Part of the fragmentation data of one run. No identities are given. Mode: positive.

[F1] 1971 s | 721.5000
99.0493|18% / 103.9145|21% / 123.0416|61% / 137.0579|38% / 181.0829|57% / 195.0993|37% / 211.0936|26% / 214.1705|20% / 226.8424|22% / 230.9681|22% / 241.1139|20% / 253.1396|26% / 255.1217|52% / 270.7082|21% / 271.1128|22% / 317.3823|19% / 343.1289|21% / 356.8023|18% / 357.1458|65% / 371.1622|100% / 372.1650|47% / 385.1784|29% / 463.4983|21% / 549.6671|19% / 595.3370|38% / 605.3799|28% / 661.4345|43%

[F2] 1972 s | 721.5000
208.1531|11% / 311.1687|13% / 371.1488|17% / 373.1356|15% / 385.1540|12% / 387.2313|13% / 447.1045|18% / 449.2121|11% / 469.1573|11% / 475.2399|11% / 489.4434|24% / 493.2983|15% / 533.3173|25% / 575.5161|20% / 584.9641|30% / 589.3047|17% / 591.2775|39% / 593.3203|13% / 595.2246|28% / 597.4346|19% / 603.1603|14% / 620.2412|17% / 633.2501|28% / 636.2882|34% / 646.9671|14% / 647.5779|28% / 655.5475|25% / 661.4556|69% / 663.1445|77% / 675.4678|23% / 685.4734|16% / 689.5002|14% / 694.7394|12% / 702.7477|26% / 703.5593|100% / 704.6718|29%

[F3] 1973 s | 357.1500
113.1387|9% / 115.1247|8% / 123.0703|23% / 137.0631|33% / 145.1166|9% / 185.1246|7% / 193.2319|12% / 197.1706|33% / 209.0991|65% / 211.2133|8% / 217.2043|7% / 223.1641|20% / 224.8088|19% / 227.2404|9% / 228.8407|7% / 243.2364|10% / 245.1730|9% / 251.2165|14% / 253.2114|13% / 257.2057|9% / 263.1390|7% / 265.2414|34% / 267.0850|13% / 269.3283|20% / 283.2285|70% / 296.1779|8% / 297.2033|30% / 299.1956|19% / 310.3802|11% / 311.2721|25% / 315.1191|17% / 316.2156|9% / 321.3460|9% / 323.2896|7% / 339.2130|100% / 340.2552|10%

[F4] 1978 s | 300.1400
114.0856|6% / 149.1707|8% / 151.9388|8% / 160.9822|14% / 168.0026|7% / 171.0031|11% / 178.9379|3% / 199.0991|27% / 209.2343|13% / 223.2500|3% / 225.0649|11% / 240.0918|10% / 241.2759|12% / 244.9491|21% / 255.1083|4% / 258.9643|17% / 261.9153|5% / 282.1786|91% / 283.1797|100%

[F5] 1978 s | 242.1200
112.0979|3% / 114.1351|2% / 121.1153|5% / 125.1363|6% / 130.0735|6% / 139.1408|3% / 140.1869|2% / 142.0725|7% / 147.9836|3% / 149.1727|3% / 152.1680|4% / 152.8550|4% / 154.2000|3% / 158.9809|7% / 162.1255|3% / 168.0527|6% / 169.0443|30% / 172.1742|4% / 179.1040|7% / 181.0998|4% / 181.9975|100% / 183.0353|11% / 184.1564|8% / 184.9055|2% / 195.0905|2% / 196.0394|16% / 197.0998|3% / 199.2401|11% / 200.1122|22% / 201.0061|5% / 206.1621|13% / 207.0034|4% / 209.9885|9% / 214.2102|2% / 224.1549|64% / 225.1246|43%

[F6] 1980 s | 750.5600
354.8616|4% / 435.2441|5% / 478.5800|6% / 507.5013|4% / 508.9909|4% / 516.3622|5% / 521.6160|5% / 530.1743|4% / 576.4849|7% / 578.6892|6% / 587.9462|4% / 597.9439|4% / 600.7108|4% / 602.4836|5% / 607.3519|5% / 614.1343|20% / 614.8660|6% / 620.5424|10% / 624.2560|5% / 639.4293|4% / 652.9751|8% / 663.5756|18% / 665.1553|20% / 676.6226|6% / 687.5836|6% / 690.5268|46% / 691.6572|17% / 692.5265|31% / 693.4888|5% / 704.7270|8% / 714.6384|10% / 715.6640|6% / 732.4044|48% / 733.5662|20% / 739.2014|6% / 750.5613|100%

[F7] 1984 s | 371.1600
122.9822|15% / 128.9217|18% / 147.0959|20% / 158.9773|12% / 177.0563|7% / 180.9807|5% / 195.0785|6% / 197.1188|5% / 209.1577|11% / 211.0327|6% / 223.2296|6% / 225.1717|4% / 239.1959|10% / 241.1620|14% / 251.1701|4% / 253.2145|4% / 255.1755|17% / 259.2274|32% / 260.1931|9% / 267.1340|5% / 268.2224|13% / 281.2612|5% / 283.2000|21% / 289.0060|12% / 297.2438|7% / 311.1034|25% / 312.3098|11% / 313.2122|9% / 314.1685|6% / 325.2146|9% / 327.1619|5% / 335.2169|5% / 353.2145|51% / 354.2423|9% / 355.0853|43% / 371.1574|100%

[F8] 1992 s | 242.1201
74.0845|4% / 81.0763|3% / 97.9813|7% / 106.1031|5% / 108.9845|3% / 112.1403|3% / 124.0794|2% / 127.0781|2% / 128.1129|7% / 137.0356|9% / 140.0190|4% / 142.0873|2% / 153.9874|5% / 156.1080|4% / 166.1570|6% / 166.9069|2% / 169.0038|29% / 178.1036|2% / 179.1193|3% / 181.9006|100% / 182.9521|19% / 183.9052|10% / 186.0478|2% / 196.2257|9% / 198.2509|8% / 199.1479|2% / 200.0596|24% / 201.1512|2% / 205.1464|3% / 206.0909|8% / 207.0993|3% / 214.1548|10% / 214.8561|4% / 223.1022|5% / 224.0270|91% / 225.1034|38%

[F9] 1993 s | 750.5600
325.3668|7% / 371.2930|7% / 411.2638|6% / 478.5706|7% / 479.2099|6% / 522.2344|10% / 529.4763|7% / 590.6029|7% / 614.1930|18% / 615.1126|11% / 619.3990|12% / 620.5383|11% / 626.5515|7% / 629.6871|6% / 633.6205|6% / 645.4414|6% / 648.5916|7% / 655.1172|6% / 662.5165|8% / 663.4048|14% / 665.1013|21% / 666.1638|14% / 676.5691|11% / 681.5848|7% / 690.3554|45% / 691.3669|23% / 692.3089|38% / 693.3649|9% / 704.7414|7% / 714.6504|15% / 715.5641|11% / 720.5364|7% / 731.8193|17% / 732.5329|55% / 733.6089|20% / 750.5658|100%

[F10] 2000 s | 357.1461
97.0848|7% / 108.9019|7% / 112.9954|9% / 123.0944|25% / 137.0347|28% / 163.9709|5% / 166.0315|7% / 170.9561|7% / 179.1689|8% / 181.0663|7% / 184.9770|7% / 191.1699|7% / 197.1105|23% / 209.1437|100% / 211.1667|9% / 223.2567|6% / 225.0714|24% / 237.1204|10% / 249.0988|7% / 251.1252|12% / 253.1954|6% / 265.2301|27% / 267.1671|13% / 269.2289|45% / 275.0878|10% / 283.2215|75% / 287.2008|9% / 297.2510|21% / 299.2168|27% / 312.2441|6% / 315.3487|8% / 321.3450|9% / 323.1936|9% / 325.1821|6% / 339.2231|79% / 340.2101|24%

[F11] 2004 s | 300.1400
168.1837|14% / 186.1982|8% / 194.1774|15% / 197.1319|14% / 215.1008|6% / 223.2591|5% / 241.1302|20% / 242.0601|9% / 254.1879|33% / 256.2624|7% / 265.1961|28% / 282.2166|15% / 283.1537|100%

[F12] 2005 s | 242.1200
74.0892|2% / 88.1148|2% / 102.1201|2% / 107.0051|3% / 111.0573|4% / 112.0479|4% / 128.0578|8% / 137.0383|8% / 142.1477|11% / 143.1022|3% / 153.0150|3% / 154.1054|6% / 159.9510|4% / 168.0098|4% / 169.0856|28% / 170.1299|4% / 172.2142|9% / 179.0900|3% / 181.1473|2% / 182.0325|83% / 183.0150|21% / 184.0706|8% / 184.9933|6% / 186.1216|3% / 196.1467|23% / 197.1343|3% / 198.0699|6% / 200.0792|24% / 205.2544|5% / 206.1580|8% / 207.0038|3% / 210.2049|3% / 214.1017|4% / 223.1399|7% / 224.1826|100% / 225.1720|39%

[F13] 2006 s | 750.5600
349.1974|10% / 361.1763|10% / 387.1925|9% / 430.2539|10% / 478.4523|10% / 506.3759|10% / 507.4175|9% / 518.6917|13% / 547.9850|9% / 549.1626|16% / 560.2183|25% / 562.3091|10% / 588.4374|13% / 590.3097|9% / 614.0547|25% / 620.2898|23% / 626.6021|20% / 636.1951|17% / 648.6670|16% / 662.3619|17% / 663.3723|26% / 665.3595|46% / 672.5699|11% / 687.6755|16% / 689.4367|22% / 690.4863|41% / 691.3331|37% / 692.3956|91% / 693.4748|16% / 704.6867|19% / 705.3524|9% / 715.5253|15% / 720.1546|18% / 731.8625|29% / 732.5672|100% / 733.4699|37%

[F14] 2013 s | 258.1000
89.0582|5% / 106.0366|6% / 107.0606|2% / 110.8971|1% / 114.0103|4% / 123.1201|9% / 124.1492|2% / 128.1231|4% / 137.0665|3% / 138.0880|2% / 140.0257|5% / 147.0751|4% / 150.0449|6% / 153.0862|1% / 154.1072|2% / 155.1582|2% / 160.9806|3% / 164.0722|2% / 166.1504|2% / 169.0526|8% / 172.8633|3% / 189.8274|2% / 191.0186|4% / 194.0234|3% / 195.8648|1% / 198.0971|19% / 199.1073|3% / 205.2466|2% / 213.1821|8% / 216.1420|14% / 218.0166|6% / 223.2110|8% / 230.2288|14% / 240.0825|52% / 241.0863|100% / 243.1885|2%

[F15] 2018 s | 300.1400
97.1245|9% / 124.1355|4% / 130.0279|6% / 131.8491|7% / 133.9512|5% / 138.8782|20% / 185.0759|12% / 185.9083|3% / 222.8337|11% / 240.1477|19% / 242.0840|8% / 245.0914|5% / 264.2994|21% / 282.1349|20% / 283.2195|100%

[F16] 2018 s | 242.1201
97.1189|3% / 98.1183|5% / 110.0921|3% / 112.1337|3% / 113.0944|5% / 114.1391|3% / 123.0576|7% / 127.1409|4% / 138.0517|4% / 140.0927|2% / 142.1019|7% / 152.1944|3% / 153.1330|5% / 164.1894|3% / 165.0075|3% / 166.0942|6% / 168.1131|4% / 169.1168|22% / 172.1468|4% / 181.1739|17% / 182.0177|100% / 183.0067|20% / 184.0526|6% / 185.0353|3% / 194.8543|3% / 196.1278|27% / 197.1719|3% / 198.1612|3% / 199.8411|28% / 201.1310|3% / 206.0338|4% / 210.1259|4% / 213.2234|3% / 223.2217|8% / 224.1300|90% / 225.1424|39%

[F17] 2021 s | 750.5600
277.1653|10% / 462.3331|11% / 470.3500|11% / 487.3147|11% / 522.3555|11% / 560.2350|13% / 564.2799|18% / 590.5129|11% / 606.7634|16% / 613.9675|24% / 615.1545|40% / 618.4999|11% / 620.3671|16% / 629.6030|14% / 635.7448|12% / 662.4758|17% / 663.4493|19% / 665.1763|43% / 675.4118|12% / 687.1335|13% / 687.9862|14% / 689.8850|16% / 690.6296|47% / 691.6029|12% / 692.6283|100% / 693.4815|16% / 706.4780|13% / 709.3503|13% / 713.5579|11% / 714.6122|23% / 715.6334|33% / 720.7920|12% / 731.6177|32% / 732.5453|92% / 733.6102|43% / 741.4039|17%

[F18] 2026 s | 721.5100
106.9716|19% / 113.9305|17% / 123.0414|56% / 137.0570|24% / 157.9372|15% / 181.0840|36% / 195.0988|37% / 197.0773|34% / 211.0943|45% / 237.1122|23% / 255.1193|36% / 257.8524|17% / 269.1338|22% / 271.1059|17% / 282.0026|17% / 309.1649|20% / 325.1620|23% / 343.1280|25% / 352.3204|18% / 357.1461|83% / 371.1625|100% / 372.1636|44% / 383.8698|15% / 385.1823|30% / 427.8701|16% / 513.9474|16% / 586.8119|18%

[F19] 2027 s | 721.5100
253.0694|12% / 357.1918|16% / 371.1220|11% / 377.2632|11% / 385.1716|17% / 387.2598|11% / 397.3583|14% / 443.1485|11% / 475.2838|13% / 489.4932|13% / 519.3259|15% / 547.4060|19% / 585.1453|22% / 586.1060|20% / 591.2005|25% / 595.2606|38% / 597.5404|16% / 605.2885|13% / 617.7332|11% / 633.5154|20% / 635.1053|15% / 636.2801|21% / 647.4312|36% / 658.5760|14% / 660.4944|19% / 661.4489|100% / 662.5127|21% / 663.3707|29% / 677.6505|13% / 685.8101|15% / 686.6023|11% / 687.4770|13% / 689.4999|14% / 702.5978|41% / 703.4986|79% / 704.5741|28%

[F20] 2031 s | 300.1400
109.0806|34% / 122.9432|13% / 137.0514|12% / 138.0184|22% / 170.0887|6% / 174.0779|17% / 187.9523|5% / 194.9170|4% / 199.9007|6% / 201.2034|12% / 230.1768|10% / 240.2392|54% / 241.1222|7% / 241.9827|5% / 245.0958|5% / 253.2591|9% / 255.1096|11% / 258.1948|8% / 262.1602|42% / 266.2017|12% / 277.2668|3% / 283.2516|100%

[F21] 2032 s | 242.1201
80.9939|4% / 98.0700|12% / 105.9405|3% / 112.1449|3% / 114.0697|6% / 125.9963|2% / 128.0351|3% / 142.0232|13% / 150.9380|2% / 153.9902|7% / 159.0316|3% / 165.0945|4% / 168.0182|7% / 169.0515|29% / 170.1551|2% / 177.0048|3% / 180.1987|5% / 181.1360|5% / 181.9485|100% / 183.0387|9% / 184.0322|9% / 184.9631|3% / 193.8346|7% / 195.1696|3% / 196.1219|21% / 198.0467|2% / 198.8927|6% / 200.0953|23% / 205.2225|2% / 206.0003|5% / 206.9604|9% / 213.1735|3% / 214.1380|12% / 223.2097|22% / 224.1407|65% / 225.1485|32%

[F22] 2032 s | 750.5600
98.1361|32% / 104.9152|37% / 108.1288|31% / 135.9522|39% / 145.1480|37% / 319.0954|40% / 447.9995|37% / 452.4313|39% / 465.9644|40% / 469.7668|50% / 494.5630|44% / 692.3051|69% / 750.5590|100%

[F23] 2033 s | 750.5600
353.1178|13% / 371.1633|14% / 401.2192|11% / 474.3928|11% / 516.2513|13% / 530.2693|13% / 536.3446|18% / 556.4073|20% / 560.3635|21% / 563.6426|12% / 576.2954|18% / 589.4038|15% / 604.7024|13% / 614.7818|38% / 619.5335|11% / 627.9850|13% / 629.3668|13% / 635.6868|14% / 646.1819|14% / 663.3645|55% / 665.1951|53% / 671.7729|12% / 676.3818|19% / 687.7152|14% / 689.5867|12% / 690.5580|58% / 692.1734|70% / 701.7438|12% / 709.4749|16% / 711.1945|18% / 714.2812|17% / 715.2947|45% / 731.6690|28% / 732.6824|100% / 733.4846|74% / 737.9850|16%

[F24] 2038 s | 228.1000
80.9681|1% / 96.0518|3% / 99.0338|5% / 100.1275|2% / 109.9757|7% / 113.0197|2% / 123.8757|2% / 127.1709|1% / 128.0231|8% / 135.0937|2% / 140.0039|2% / 141.0417|5% / 142.9956|2% / 149.0822|3% / 151.0557|6% / 153.0329|14% / 154.1125|15% / 155.2034|11% / 165.1353|5% / 167.8684|54% / 169.0899|18% / 169.9509|60% / 171.1779|3% / 182.1767|29% / 183.1348|2% / 186.1555|26% / 186.9194|23% / 188.1315|8% / 192.1532|20% / 196.0338|2% / 197.9170|5% / 206.1079|2% / 210.1061|100% / 211.1248|38% / 226.0957|5%

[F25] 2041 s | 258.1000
83.0597|2% / 93.1041|5% / 98.0680|5% / 103.0161|3% / 112.0336|3% / 122.1092|4% / 123.0390|2% / 139.1141|6% / 140.0592|6% / 141.1744|2% / 148.1809|7% / 151.0991|2% / 164.8863|2% / 168.1054|2% / 170.0852|6% / 170.9783|3% / 173.1281|4% / 177.9289|4% / 181.1458|4% / 185.1204|4% / 191.0027|3% / 195.1008|6% / 198.1399|14% / 200.1759|16% / 200.8682|4% / 212.9599|5% / 214.0042|9% / 216.0670|14% / 223.0150|9% / 226.2151|2% / 230.2610|4% / 240.0909|80% / 241.1552|100% / 241.8859|8% / 244.8507|4% / 253.1133|4%

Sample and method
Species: Homo sapiens
MS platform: LTQ Velos ETD
Preparation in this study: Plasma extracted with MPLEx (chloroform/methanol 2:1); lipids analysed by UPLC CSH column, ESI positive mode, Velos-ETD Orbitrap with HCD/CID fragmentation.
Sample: material: blood plasma; clinical group: undiagnosed disease network participant (proband or relative); method: LC-MS/MS lipidomics, positive mode
Data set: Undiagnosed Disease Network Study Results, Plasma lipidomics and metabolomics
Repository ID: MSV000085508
